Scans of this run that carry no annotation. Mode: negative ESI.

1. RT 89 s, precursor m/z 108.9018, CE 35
peak_list = [(94.0402, 864), (89.0001, 999), (53.9557, 846)]

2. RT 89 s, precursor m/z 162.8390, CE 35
peak_list = [(162.8385, 999), (159.5919, 49), (132.4165, 53), (119.0117, 55), (87.2010, 40), (85.1959, 51), (69.5686, 53), (67.5508, 46), (60.4103, 42), (59.6495, 44), (58.8069, 46), (58.7897, 55), (50.8393, 50)]

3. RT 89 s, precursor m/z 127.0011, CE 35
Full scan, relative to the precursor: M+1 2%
peak_list = [(96.8931, 86), (83.0497, 295), (65.9161, 88), (59.0135, 999)]

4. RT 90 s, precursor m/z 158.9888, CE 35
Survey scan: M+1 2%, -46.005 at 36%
peak_list = [(127.9347, 18), (116.9280, 26), (104.1216, 13), (89.8715, 17), (62.0412, 15), (61.0176, 57), (60.0168, 36), (59.0135, 999)]

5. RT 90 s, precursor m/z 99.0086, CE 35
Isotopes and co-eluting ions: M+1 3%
peak_list = [(68.9674, 436), (60.9927, 999), (56.9818, 481), (53.9890, 450)]

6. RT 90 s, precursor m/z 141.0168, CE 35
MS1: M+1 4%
peak_list = [(59.0135, 999)]

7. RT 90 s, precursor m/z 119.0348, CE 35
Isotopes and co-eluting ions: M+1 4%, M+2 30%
peak_list = [(59.0135, 999)]

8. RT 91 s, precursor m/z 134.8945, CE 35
peak_list = [(134.8942, 999), (107.0360, 18), (99.9254, 471), (62.0755, 11), (59.0134, 44)]

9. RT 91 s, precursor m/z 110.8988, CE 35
peak_list = [(110.8985, 999), (93.0941, 300), (69.0154, 312), (63.0005, 333)]

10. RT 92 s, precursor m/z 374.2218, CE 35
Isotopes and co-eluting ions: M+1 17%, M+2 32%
peak_list = [(297.2802, 237), (290.1869, 327), (232.1090, 999), (210.1450, 227), (164.0567, 550), (110.8982, 231), (102.0591, 247), (101.0602, 196), (90.9932, 186), (75.0775, 204)]

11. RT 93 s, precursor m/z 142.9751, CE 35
peak_list = [(97.9624, 33), (75.0478, 30), (59.0135, 999)]

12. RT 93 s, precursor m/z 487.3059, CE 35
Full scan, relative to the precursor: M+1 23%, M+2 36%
peak_list = [(487.3050, 999), (391.4746, 96), (383.6822, 87), (332.0670, 79), (264.3282, 90), (181.8240, 66), (151.0540, 69), (132.9141, 65), (124.1330, 75), (110.8986, 120), (109.0406, 72), (108.9015, 314), (107.9084, 72)]

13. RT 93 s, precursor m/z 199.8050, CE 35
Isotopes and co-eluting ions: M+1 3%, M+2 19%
peak_list = [(199.8043, 337), (165.7940, 112), (164.8357, 999), (162.8388, 952), (147.8527, 117), (136.9394, 119), (127.8649, 109), (74.0241, 141), (61.9879, 155)]

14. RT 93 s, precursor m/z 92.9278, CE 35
peak_list = [(92.9275, 999), (77.0800, 316), (65.0141, 475), (59.0134, 564)]

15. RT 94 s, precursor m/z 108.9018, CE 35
peak_list = [(108.9016, 999), (84.0429, 191), (75.7279, 179), (68.5438, 191), (60.4506, 169), (55.6724, 175), (52.7204, 204), (51.4493, 189), (50.8583, 176)]

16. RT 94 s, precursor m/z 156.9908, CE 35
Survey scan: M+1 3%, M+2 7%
peak_list = [(59.0135, 999)]

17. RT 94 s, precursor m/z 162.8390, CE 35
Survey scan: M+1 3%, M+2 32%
peak_list = [(162.8383, 999), (153.9770, 47), (138.8817, 51), (75.3737, 45), (69.2272, 42), (68.6100, 46), (57.4674, 43), (55.1946, 41)]

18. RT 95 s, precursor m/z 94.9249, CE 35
peak_list = [(94.9246, 410), (83.0972, 156), (81.9591, 182), (79.9571, 999)]

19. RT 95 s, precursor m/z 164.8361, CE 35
peak_list = [(164.8363, 999), (134.8446, 170), (132.1208, 153), (121.0289, 157), (82.8968, 144), (57.8923, 153), (50.9952, 203)]

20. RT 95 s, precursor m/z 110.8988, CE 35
peak_list = [(110.8984, 999), (58.9146, 244), (56.9600, 240)]

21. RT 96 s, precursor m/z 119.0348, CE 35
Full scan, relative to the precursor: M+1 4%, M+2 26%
peak_list = [(59.0135, 999)]

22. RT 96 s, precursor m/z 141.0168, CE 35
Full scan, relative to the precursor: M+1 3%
peak_list = [(136.2528, 17), (120.9868, 15), (109.1309, 15), (94.4103, 16), (83.2169, 16), (75.7401, 16), (69.6284, 16), (65.7399, 16), (59.0135, 999)]

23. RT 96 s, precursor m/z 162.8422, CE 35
peak_list = [(162.8383, 999), (103.8580, 65), (68.9199, 78), (68.0165, 67), (58.0100, 68)]

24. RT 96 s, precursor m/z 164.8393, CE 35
peak_list = [(164.8361, 999), (132.6527, 220), (126.5131, 224), (69.8877, 214), (54.9805, 236)]

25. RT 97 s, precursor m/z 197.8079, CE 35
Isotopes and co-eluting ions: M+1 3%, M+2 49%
peak_list = [(197.8074, 260), (162.8387, 999), (160.8414, 405), (76.0963, 91), (72.9427, 127), (66.0959, 96)]

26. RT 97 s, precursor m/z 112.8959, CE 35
peak_list = [(105.4417, 750), (93.9749, 699), (82.9821, 694), (80.5622, 614), (74.2496, 638), (68.9953, 999)]

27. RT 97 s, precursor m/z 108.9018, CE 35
peak_list = [(108.9052, 130), (108.9016, 999), (76.9331, 163), (58.9189, 172)]

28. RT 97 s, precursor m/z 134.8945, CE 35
peak_list = [(134.8942, 999), (99.9254, 419), (85.9079, 17), (83.9326, 14), (75.0373, 17), (63.0199, 15), (59.0133, 38)]

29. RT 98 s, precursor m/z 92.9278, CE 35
peak_list = [(92.9275, 999), (78.9545, 292), (71.0837, 291), (65.0141, 625)]

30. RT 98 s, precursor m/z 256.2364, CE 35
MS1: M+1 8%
peak_list = [(256.2358, 999), (240.8411, 83), (219.8449, 172), (187.9678, 91), (163.9624, 85), (108.9015, 985)]

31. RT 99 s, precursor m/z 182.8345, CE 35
peak_list = [(150.0139, 75), (149.9883, 81), (126.0023, 77), (108.9015, 999), (82.0452, 70), (79.1125, 85), (59.0134, 125)]

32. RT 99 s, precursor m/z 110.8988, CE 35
peak_list = [(110.8987, 999), (87.2882, 171)]

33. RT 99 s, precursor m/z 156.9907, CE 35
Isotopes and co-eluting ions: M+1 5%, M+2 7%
peak_list = [(59.0135, 999)]

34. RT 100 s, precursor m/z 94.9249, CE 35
peak_list = [(94.9246, 477), (79.9568, 999), (68.9785, 258), (55.9804, 312)]

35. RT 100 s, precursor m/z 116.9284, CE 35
peak_list = [(116.9281, 915), (99.9254, 999), (73.0291, 135), (59.0134, 493), (57.9007, 145)]

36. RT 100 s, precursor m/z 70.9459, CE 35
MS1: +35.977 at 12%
peak_list = [(70.9456, 919), (67.7389, 999), (53.8239, 808)]

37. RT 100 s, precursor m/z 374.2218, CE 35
peak_list = [(290.1865, 364), (232.1085, 999), (164.0569, 541), (159.8692, 342), (138.1223, 348), (59.0133, 834), (53.0826, 335)]

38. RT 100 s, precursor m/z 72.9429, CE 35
peak_list = [(64.3251, 829), (62.9541, 999), (55.9848, 987)]

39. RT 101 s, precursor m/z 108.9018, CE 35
peak_list = [(108.9015, 999), (82.9525, 125), (60.0401, 135), (52.0631, 122)]

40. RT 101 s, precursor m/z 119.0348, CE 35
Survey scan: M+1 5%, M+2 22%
peak_list = [(59.0135, 999)]

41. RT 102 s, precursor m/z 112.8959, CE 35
peak_list = [(112.8958, 777), (110.3860, 415), (104.8091, 503), (94.1456, 466), (79.6189, 493), (68.9954, 999), (65.6522, 490)]

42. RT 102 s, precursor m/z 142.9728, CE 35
peak_list = [(84.0874, 181), (72.9426, 511), (59.0135, 999), (53.9050, 196)]

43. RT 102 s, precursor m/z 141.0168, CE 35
peak_list = [(135.2529, 27), (99.2880, 30), (92.4714, 27), (85.2429, 40), (70.9455, 52), (59.0135, 999), (54.8311, 26), (53.2074, 34)]

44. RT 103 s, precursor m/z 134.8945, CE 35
peak_list = [(134.8942, 999), (125.9467, 21), (99.9255, 436), (91.1106, 21), (75.0947, 19), (72.0468, 20), (62.9737, 21), (59.0134, 54)]

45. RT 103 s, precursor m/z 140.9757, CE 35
peak_list = [(137.2258, 35), (112.4775, 29), (98.1440, 31), (71.8247, 34), (70.9456, 42), (67.7182, 27), (63.6337, 32), (59.0135, 999), (57.4480, 34)]

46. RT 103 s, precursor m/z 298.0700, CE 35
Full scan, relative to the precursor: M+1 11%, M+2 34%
peak_list = [(294.8495, 961), (272.7288, 999), (83.0111, 955), (70.0810, 895)]

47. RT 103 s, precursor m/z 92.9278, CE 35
peak_list = [(92.9275, 999), (68.1143, 470), (65.0141, 504), (60.3395, 421), (54.6559, 452), (53.0825, 598), (52.1980, 365)]

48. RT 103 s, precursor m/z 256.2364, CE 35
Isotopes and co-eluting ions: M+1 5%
peak_list = [(256.2360, 999), (235.1491, 82), (233.2919, 84), (108.9015, 563), (69.0843, 102)]

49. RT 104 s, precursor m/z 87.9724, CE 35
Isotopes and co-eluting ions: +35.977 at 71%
peak_list = [(68.9219, 939), (55.5103, 999)]

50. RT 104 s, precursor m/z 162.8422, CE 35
peak_list = [(162.8385, 999), (87.9907, 116), (82.0755, 120), (62.9359, 110)]

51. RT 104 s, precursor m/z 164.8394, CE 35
peak_list = [(164.8367, 999), (149.9973, 575), (82.1118, 402), (54.0779, 397)]

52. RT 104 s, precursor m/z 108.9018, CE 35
peak_list = [(108.9016, 999), (91.9738, 189), (67.9289, 199), (60.0035, 204), (57.0857, 193)]

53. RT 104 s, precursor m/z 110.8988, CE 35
peak_list = [(110.8987, 999), (86.9264, 192), (68.0138, 226)]

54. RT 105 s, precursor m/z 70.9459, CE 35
peak_list = [(65.1709, 999)]

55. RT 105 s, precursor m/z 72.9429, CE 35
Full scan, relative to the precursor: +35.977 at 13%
peak_list = [(67.3882, 882), (52.9827, 999)]

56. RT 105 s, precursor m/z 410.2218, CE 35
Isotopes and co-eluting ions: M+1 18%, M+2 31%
peak_list = [(279.9542, 344), (195.9756, 316), (193.9783, 268), (193.1124, 253), (144.9695, 391), (142.9722, 999), (140.9751, 879), (125.9458, 629), (89.9692, 526), (87.9721, 580), (72.9426, 544), (72.0152, 253), (70.9457, 827), (59.0133, 507)]

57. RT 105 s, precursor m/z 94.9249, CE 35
peak_list = [(94.9247, 551), (85.0837, 431), (79.9568, 999), (69.9899, 343), (59.0134, 473)]

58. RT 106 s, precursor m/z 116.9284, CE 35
peak_list = [(116.9280, 781), (108.8809, 150), (99.9254, 999), (59.0134, 467), (51.0436, 186)]

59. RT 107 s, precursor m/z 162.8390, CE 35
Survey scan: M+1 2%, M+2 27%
peak_list = [(162.8384, 999), (151.3030, 108), (140.6214, 96), (119.6665, 104), (117.7856, 95), (115.6367, 101), (96.3206, 96), (86.6647, 93), (83.0096, 95), (64.5339, 103), (56.4370, 91), (50.4616, 100)]

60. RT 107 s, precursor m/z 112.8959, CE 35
peak_list = [(82.3415, 389), (68.9952, 999), (68.7411, 393), (67.4142, 432), (57.7203, 457), (56.3650, 436), (53.0652, 372)]

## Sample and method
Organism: Vibrio cholerae
Instrument: Thermo Fusion Orbitrap
This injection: strain: N16961 background; material: bacterial cells; method: hilic neg; factor: mutanat; sample source: Bacterial origin
Title: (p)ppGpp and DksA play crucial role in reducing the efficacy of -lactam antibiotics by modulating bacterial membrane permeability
